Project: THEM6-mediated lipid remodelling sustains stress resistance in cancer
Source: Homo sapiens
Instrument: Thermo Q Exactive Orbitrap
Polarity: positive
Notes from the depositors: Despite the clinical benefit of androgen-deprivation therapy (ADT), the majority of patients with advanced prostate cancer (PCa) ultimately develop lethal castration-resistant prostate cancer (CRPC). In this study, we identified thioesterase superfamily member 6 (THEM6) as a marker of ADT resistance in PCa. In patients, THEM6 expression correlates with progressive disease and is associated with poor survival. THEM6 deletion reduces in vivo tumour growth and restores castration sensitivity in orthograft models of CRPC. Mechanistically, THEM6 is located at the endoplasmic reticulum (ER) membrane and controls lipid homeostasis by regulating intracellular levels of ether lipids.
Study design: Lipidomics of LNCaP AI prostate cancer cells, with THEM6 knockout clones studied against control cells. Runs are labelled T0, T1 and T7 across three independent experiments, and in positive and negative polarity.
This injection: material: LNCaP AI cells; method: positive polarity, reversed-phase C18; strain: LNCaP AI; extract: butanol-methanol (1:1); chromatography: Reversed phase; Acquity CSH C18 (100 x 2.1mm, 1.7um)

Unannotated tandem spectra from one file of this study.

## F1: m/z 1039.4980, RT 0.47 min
459.2847 74 / 855.5197 100 / 943.5920 98 / 972.8101 83

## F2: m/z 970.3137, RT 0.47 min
415.2508 55 / 441.2711 100 / 442.2743 56 / 458.2957 54 / 459.2814 76 / 547.3284 63 / 617.3759 61 / 652.4064 56 / 678.4304 77 / 740.4590 57 / 826.5134 56 / 828.5259 57 / 942.5812 80 / 943.5807 69

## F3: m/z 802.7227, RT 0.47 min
546.3613 99 / 591.3577 100 / 638.1339 99

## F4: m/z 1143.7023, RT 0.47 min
441.2718 92 / 485.2994 88 / 529.3240 98 / 678.4236 95 / 722.4588 69 / 882.5370 51 / 899.5415 65 / 939.5008 61 / 986.6129 76 / 987.6033 63 / 1030.6525 73 / 1074.6536 67 / 1120.6647 59 / 1136.6907 100

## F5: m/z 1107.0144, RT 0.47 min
415.2538 40 / 441.2715 96 / 458.2960 45 / 459.2908 38 / 529.3225 100 / 547.3320 50 / 590.3760 50 / 811.4957 51 / 827.4934 36 / 942.5880 50 / 960.6105 46 / 987.6161 38 / 1030.6323 46 / 1031.6407 50

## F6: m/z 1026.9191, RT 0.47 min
441.2707 100 / 485.2956 33 / 502.3225 39 / 503.3095 29 / 531.3492 34 / 547.3394 33 / 634.4037 32 / 663.4079 30 / 722.4591 49 / 811.5053 56 / 828.5179 36 / 855.5276 31 / 916.5689 44 / 1004.6315 36

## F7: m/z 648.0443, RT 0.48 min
415.2549 98 / 458.3003 30 / 459.2835 100 / 477.1938 23 / 503.3101 48 / 547.3408 33 / 633.5845 24 / 635.3842 35

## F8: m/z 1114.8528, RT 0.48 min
441.2714 100 / 458.2947 77 / 459.2820 71 / 485.2955 70 / 502.3237 69 / 529.3234 92 / 573.3555 87 / 793.4799 96 / 810.5045 82 / 943.5821 73 / 986.6008 97 / 987.6110 75 / 1030.6281 72 / 1092.6689 82

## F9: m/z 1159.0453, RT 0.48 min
428.4290 74 / 441.2722 97 / 485.2987 99 / 502.3206 98 / 546.3518 69 / 590.3718 83 / 811.5001 83 / 914.5441 98 / 1031.6342 81 / 1074.6573 100

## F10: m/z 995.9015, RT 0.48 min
414.2769 61 / 415.2539 61 / 441.2667 64 / 485.2971 100 / 503.3055 72 / 547.3427 68 / 635.3961 61 / 723.4469 68 / 766.4797 69 / 854.5392 75 / 855.5296 64 / 898.5671 80 / 899.5507 77 / 943.5934 64

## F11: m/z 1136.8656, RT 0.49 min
441.2717 100 / 485.2949 82 / 502.3301 63 / 503.3069 61 / 529.3226 58 / 546.3477 65 / 573.3504 71 / 617.3708 66 / 634.3964 65 / 650.4033 67 / 679.4244 67 / 781.3611 63 / 960.5822 74 / 1013.8019 62

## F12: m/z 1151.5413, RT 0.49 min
402.2225 56 / 441.2718 85 / 599.3538 67 / 1074.6685 100 / 1092.7014 82

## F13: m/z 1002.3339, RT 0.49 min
414.2707 97 / 431.2689 67 / 441.2697 93 / 455.6868 72 / 469.3029 78 / 485.3013 78 / 503.3148 84 / 531.3352 87 / 547.3342 79 / 635.3976 86 / 678.4269 85 / 749.4460 71 / 784.4830 76 / 942.5746 100

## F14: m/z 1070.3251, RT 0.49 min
441.2704 100 / 459.2816 43 / 485.2958 46 / 502.3239 34 / 503.3134 39 / 547.3372 42 / 591.3638 36 / 617.3792 34 / 705.4227 34 / 722.4565 35 / 810.5092 35 / 942.5955 36 / 1030.6412 44 / 1048.6465 36

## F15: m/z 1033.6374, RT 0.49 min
414.2691 37 / 415.2581 38 / 441.2705 100 / 459.2787 62 / 527.3101 37 / 529.3245 41 / 617.3723 39 / 784.4895 39 / 828.5267 38 / 854.5261 47 / 855.5331 48 / 899.5528 37 / 1030.6515 37 / 1031.6361 45

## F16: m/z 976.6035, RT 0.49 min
415.2561 79 / 441.2687 69 / 458.2964 98 / 485.2998 62 / 503.3048 80 / 547.3315 84 / 591.3710 97 / 634.4037 68 / 679.4171 65 / 722.4478 60 / 767.4662 60 / 872.5396 87 / 898.5712 100 / 903.5984 75

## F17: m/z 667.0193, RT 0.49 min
415.2560 42 / 427.7659 24 / 441.2684 26 / 447.8008 24 / 459.2838 100 / 547.3344 28 / 564.3564 33 / 591.3585 36

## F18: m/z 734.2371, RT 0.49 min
415.2577 79 / 441.2719 82 / 459.2805 74 / 503.3057 53 / 540.8653 58 / 547.3356 69 / 564.3570 57 / 635.3938 100 / 679.4134 80

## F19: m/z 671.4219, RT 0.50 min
415.2549 100 / 423.3311 18 / 441.2704 21 / 459.2839 34 / 460.2808 21 / 503.3105 70 / 520.3333 21 / 590.3826 23 / 591.3590 28

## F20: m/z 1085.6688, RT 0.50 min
414.2715 69 / 441.2667 64 / 459.2836 70 / 502.3203 66 / 635.3867 56 / 661.4066 58 / 678.4315 88 / 679.4219 68 / 810.5099 94 / 854.5384 100 / 855.5359 89 / 943.5820 92 / 1048.6536 85 / 1074.6544 82

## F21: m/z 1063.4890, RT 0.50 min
441.2725 100 / 459.2807 34 / 485.2971 44 / 503.3161 41 / 529.3253 37 / 547.3347 42 / 591.3705 43 / 705.4365 33 / 766.4839 33 / 810.5033 40 / 898.5754 37 / 986.6126 42 / 987.6116 45 / 1004.6130 38

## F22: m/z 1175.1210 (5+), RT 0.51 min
540.3223 50 / 675.5596 63 / 705.4258 63 / 1041.5995 72 / 2375.8042 74 / 2784.3040 82 / 2785.7947 67 / 3620.3948 80 / 4984.3696 100 / 5089.8271 78

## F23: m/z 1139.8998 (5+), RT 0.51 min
397.2441 100 / 441.2677 66 / 934.5828 64 / 1493.7004 74 / 1753.0758 79 / 1809.8954 77

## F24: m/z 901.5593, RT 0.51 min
415.2550 40 / 441.2708 98 / 459.2831 100 / 503.3109 35 / 529.3266 34 / 590.3777 31 / 617.3757 36 / 635.3912 38 / 740.4644 30 / 767.4664 43 / 810.5069 48 / 811.4969 41 / 854.5319 31 / 898.5694 30

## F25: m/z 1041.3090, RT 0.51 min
415.2538 100 / 441.2709 87 / 485.2975 82 / 529.3260 77 / 608.3936 62 / 648.3890 64 / 722.4473 72 / 767.4846 66 / 793.4854 78 / 848.0303 68 / 855.5302 73 / 942.5925 85 / 943.5617 82 / 1004.6297 96

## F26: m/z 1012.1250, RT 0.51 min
432.2748 43 / 441.2704 50 / 459.2850 50 / 503.3066 59 / 529.3261 100 / 652.3986 58 / 689.2448 44 / 766.4751 56 / 872.5427 57 / 899.5570 78 / 942.5858 77

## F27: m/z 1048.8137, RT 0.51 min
415.2551 72 / 441.2721 71 / 485.2973 86 / 503.3145 67 / 515.8256 75 / 520.3324 77 / 590.3745 71 / 791.4880 68 / 810.5089 100 / 855.5510 89 / 899.5547 70 / 942.5974 93 / 961.6058 75 / 1030.6315 74

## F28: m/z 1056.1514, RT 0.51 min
458.2963 68 / 485.2960 67 / 529.3218 78 / 573.3492 92 / 590.3721 53 / 661.4055 55 / 678.4311 71 / 679.4229 56 / 723.4606 59 / 811.4968 61 / 824.0043 66 / 986.6162 100 / 987.6066 64 / 1004.6266 63

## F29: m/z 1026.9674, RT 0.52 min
441.2700 100 / 459.2783 61 / 485.2943 92 / 652.1652 54 / 678.4290 71 / 722.4517 58 / 811.5051 78 / 855.5289 61 / 960.5921 84

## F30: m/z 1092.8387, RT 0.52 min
441.2697 73 / 458.2976 84 / 485.2969 100 / 591.3676 63 / 663.4242 63 / 687.1732 59 / 954.0972 63 / 960.5874 64 / 987.5999 70 / 1031.6219 81

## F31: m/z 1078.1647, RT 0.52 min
441.2709 100 / 459.2780 49 / 485.2948 83 / 492.1261 41 / 529.3255 87 / 617.3740 56 / 705.4281 63 / 740.4645 51 / 811.5076 74 / 855.5314 64 / 899.5517 77 / 987.6216 58 / 1039.6659 57 / 1074.6608 67

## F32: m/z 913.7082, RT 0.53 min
441.2705 81 / 443.2840 80 / 459.2823 100 / 476.0751 67 / 503.3070 80 / 546.3442 67 / 589.6762 76 / 678.4399 87 / 739.0795 88 / 841.0219 86

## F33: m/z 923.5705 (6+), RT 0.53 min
397.2414 90 / 1231.2584 82 / 1559.9581 90 / 3151.1836 100 / 3274.1128 96

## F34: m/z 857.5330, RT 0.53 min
441.2682 60 / 449.6863 45 / 459.2838 100 / 485.2954 99 / 502.3235 74 / 503.3048 58 / 547.3348 54 / 634.4034 50 / 723.4496 67 / 740.4606 52

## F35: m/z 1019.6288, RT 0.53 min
427.7703 88 / 461.1883 74 / 854.5381 97 / 1016.6204 100

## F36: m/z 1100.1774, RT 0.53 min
441.2750 74 / 503.8837 72 / 546.8513 69 / 548.2925 85 / 627.6395 71 / 779.1910 78 / 986.6205 100 / 1051.6244 85

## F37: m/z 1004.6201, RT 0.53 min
485.2970 100 / 705.3080 68 / 709.9473 74 / 721.2739 69 / 987.6028 94

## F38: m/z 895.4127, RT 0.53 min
417.0157 48 / 441.2725 78 / 539.4807 54 / 678.4239 98 / 872.5391 100

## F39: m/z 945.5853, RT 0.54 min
484.2790 80 / 553.5215 93 / 723.0942 100

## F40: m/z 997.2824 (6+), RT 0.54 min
502.3214 69 / 765.1793 69 / 898.7938 67 / 1649.3949 91 / 3109.5579 100 / 4852.5381 90

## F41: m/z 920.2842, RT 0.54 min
685.4357 100

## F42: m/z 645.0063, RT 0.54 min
403.7488 57 / 459.2816 100 / 460.2843 78 / 528.4132 75 / 547.3415 89

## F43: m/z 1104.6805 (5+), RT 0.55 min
423.1809 68 / 425.4084 66 / 613.6382 80 / 643.3915 68 / 659.8472 74 / 662.5999 68 / 1399.2391 76 / 1709.5570 80 / 1856.1738 87 / 2779.8945 88 / 3899.3848 97 / 4872.4399 100

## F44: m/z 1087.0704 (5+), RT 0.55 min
447.3492 58 / 2849.7192 83 / 3728.7786 80 / 4638.7798 100

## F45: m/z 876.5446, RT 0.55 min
499.6861 71 / 499.9506 83 / 615.3704 86 / 685.2242 86 / 700.6843 100

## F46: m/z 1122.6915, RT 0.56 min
463.7128 64 / 536.9823 72 / 1009.4727 74 / 1051.8959 100

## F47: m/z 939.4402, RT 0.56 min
514.0261 85 / 562.5938 83 / 731.9744 84 / 737.4536 100

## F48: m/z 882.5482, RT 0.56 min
454.5856 94 / 636.4725 100 / 738.1237 91 / 759.9767 93 / 778.4634 93

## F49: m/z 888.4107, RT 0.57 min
481.7221 80 / 804.0157 100

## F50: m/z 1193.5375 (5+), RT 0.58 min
413.2940 50 / 530.1788 54 / 539.2303 55 / 583.7356 72 / 809.9613 61 / 836.8705 60 / 1195.0781 72 / 1278.1349 72 / 3523.5151 86 / 4230.9404 100

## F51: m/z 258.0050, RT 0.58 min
104.1069 100 / 184.0732 4

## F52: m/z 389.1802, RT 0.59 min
104.1074 10 / 124.1513 7 / 155.1822 7 / 184.0792 7 / 184.0948 15 / 214.0068 99 / 215.0112 7 / 220.8420 7 / 242.0011 35 / 258.1109 25 / 271.9654 100 / 272.9681 11 / 273.9616 51 / 338.9665 8

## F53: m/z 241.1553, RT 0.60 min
58.0654 1 / 112.8955 1 / 114.8937 2 / 180.9042 2 / 223.9907 1 / 241.1548 100

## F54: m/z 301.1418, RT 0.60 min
96.9219 70 / 106.9507 4 / 164.0295 7 / 164.9305 41 / 165.0331 5 / 165.9881 22 / 176.0289 7 / 176.0660 13 / 180.9036 5 / 186.9121 76 / 198.9745 16 / 204.9238 5 / 254.8992 35 / 301.1410 100

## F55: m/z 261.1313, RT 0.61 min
122.9251 1 / 124.9227 12 / 135.0032 10 / 186.9127 3 / 192.9991 2 / 202.8862 15 / 220.8969 2 / 261.1312 100

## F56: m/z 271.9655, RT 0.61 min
135.9774 26 / 214.0065 100 / 271.9651 21

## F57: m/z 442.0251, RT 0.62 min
374.0373 100

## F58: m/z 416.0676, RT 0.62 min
104.1070 20 / 221.0192 27 / 280.0573 10 / 280.0919 100

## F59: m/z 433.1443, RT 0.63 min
104.1070 25 / 112.8959 6 / 168.9646 4 / 176.0418 5 / 221.0182 24 / 229.9802 6 / 260.8450 4 / 280.0920 100 / 297.9669 11 / 314.9379 12 / 328.8531 6 / 375.0392 6 / 433.1423 5

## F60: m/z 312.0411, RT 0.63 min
164.9302 21 / 168.9636 16 / 176.0092 9 / 176.0293 15 / 176.0413 21 / 176.0657 56 / 184.9379 76 / 228.0377 28 / 244.0113 100 / 244.8712 8

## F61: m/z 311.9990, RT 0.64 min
86.0967 4 / 164.9300 17 / 168.9639 20 / 176.0083 7 / 176.0290 10 / 176.0427 21 / 176.0658 48 / 184.9379 89 / 228.0376 29 / 244.0114 100 / 252.9253 4 / 311.9985 5

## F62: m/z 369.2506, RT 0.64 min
77.0033 1 / 84.0809 4 / 96.9220 21 / 106.9507 4 / 164.9305 4 / 232.8970 4 / 241.1553 6 / 254.9003 2 / 258.9423 1 / 296.0660 2 / 304.8350 1 / 351.0197 1 / 369.2499 100

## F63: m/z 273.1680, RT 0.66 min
273.1338 5 / 273.1674 100

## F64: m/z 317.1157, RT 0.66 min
74.0181 5 / 96.0373 7 / 112.8961 13 / 128.8287 6 / 168.9644 8 / 180.9042 100 / 195.0273 7 / 196.8779 90 / 202.8858 54 / 219.0840 8 / 244.0122 7 / 270.8736 32

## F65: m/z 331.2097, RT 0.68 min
97.0541 1 / 98.9843 2 / 202.0352 2 / 233.1162 1 / 331.2093 100

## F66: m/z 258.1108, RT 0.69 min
104.1071 100 / 258.1103 44

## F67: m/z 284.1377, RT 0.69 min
52.9828 4 / 164.9303 24 / 195.0846 6 / 225.0637 10 / 284.1366 100

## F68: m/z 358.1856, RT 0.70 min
175.1189 8 / 184.0735 100

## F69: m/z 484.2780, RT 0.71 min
84.0810 6 / 121.8677 1 / 137.1122 2 / 179.2063 1 / 201.1390 1 / 292.8199 1 / 351.2392 6 / 403.8116 2 / 484.2770 100

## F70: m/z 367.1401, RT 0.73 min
104.1071 55 / 184.0735 100 / 367.1399 10

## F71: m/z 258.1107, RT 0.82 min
104.1072 100 / 184.0736 5 / 258.1109 41

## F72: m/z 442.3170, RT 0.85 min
66.9257 61 / 70.9081 62 / 145.8684 67 / 152.9743 74 / 267.1227 77 / 285.1323 100 / 321.1267 76

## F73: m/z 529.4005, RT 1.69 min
184.0735 100

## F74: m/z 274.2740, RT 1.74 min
56.9489 1 / 60.0081 1 / 79.1518 1 / 82.1465 1 / 135.5760 1 / 151.6498 1 / 205.5649 1 / 274.2741 100

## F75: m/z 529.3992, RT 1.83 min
104.1071 21 / 184.0735 100 / 529.4001 11

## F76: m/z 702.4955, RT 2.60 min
79.2852 80 / 90.7113 81 / 102.1127 100 / 128.7503 95 / 173.6428 86 / 182.9324 100 / 241.4157 99

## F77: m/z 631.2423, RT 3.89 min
164.9205 100 / 262.8978 44 / 453.5187 5

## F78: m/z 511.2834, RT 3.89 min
142.9386 100

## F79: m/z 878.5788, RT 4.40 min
346.1172 15 / 386.9199 15 / 415.1765 100 / 416.9986 15 / 471.2393 58 / 512.1951 15 / 527.2971 89 / 563.2259 19 / 581.2365 22 / 675.3497 16

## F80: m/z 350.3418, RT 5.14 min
58.0486 2 / 76.8906 2 / 76.9070 2 / 97.1014 2 / 171.1200 8 / 319.1053 2 / 333.2773 4 / 350.3416 100

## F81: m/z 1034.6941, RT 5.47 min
129.8695 92 / 154.8254 86 / 170.9371 92 / 177.8990 77 / 279.1893 90 / 294.0407 100 / 367.1299 85 / 467.2979 99

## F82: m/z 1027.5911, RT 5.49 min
289.8399 8 / 294.8120 7 / 466.0974 10 / 760.8137 9 / 1027.5839 100

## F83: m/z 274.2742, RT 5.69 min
57.0705 1 / 274.2741 100

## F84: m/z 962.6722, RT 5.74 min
87.9154 69 / 533.4216 96 / 569.7029 100 / 603.5370 93

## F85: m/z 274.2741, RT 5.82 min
50.0608 1 / 56.0749 1 / 274.2740 100

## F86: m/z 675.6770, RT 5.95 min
59.0719 6 / 112.8474 7 / 177.0602 8 / 184.0741 55 / 303.3064 11 / 321.3150 13 / 331.3861 8 / 338.3408 100 / 376.0426 8 / 469.3808 8

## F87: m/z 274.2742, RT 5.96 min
88.0757 1 / 134.5334 1 / 274.2740 100

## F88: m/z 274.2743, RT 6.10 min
59.9898 1 / 66.9205 1 / 115.1491 1 / 137.0819 1 / 274.2742 100

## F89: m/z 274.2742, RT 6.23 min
151.1150 1 / 256.2642 1 / 274.2742 100

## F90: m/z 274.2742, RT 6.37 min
103.9248 1 / 262.3997 1 / 274.2740 100

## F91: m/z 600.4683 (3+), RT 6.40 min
133.0859 15 / 177.1120 7 / 335.3604 5 / 368.8291 5 / 386.8398 23 / 404.8471 100 / 415.2541 35 / 600.4736 7 / 676.6213 5 / 769.9781 5 / 1138.4558 6 / 1144.1787 6 / 1252.5167 6 / 1539.1926 6
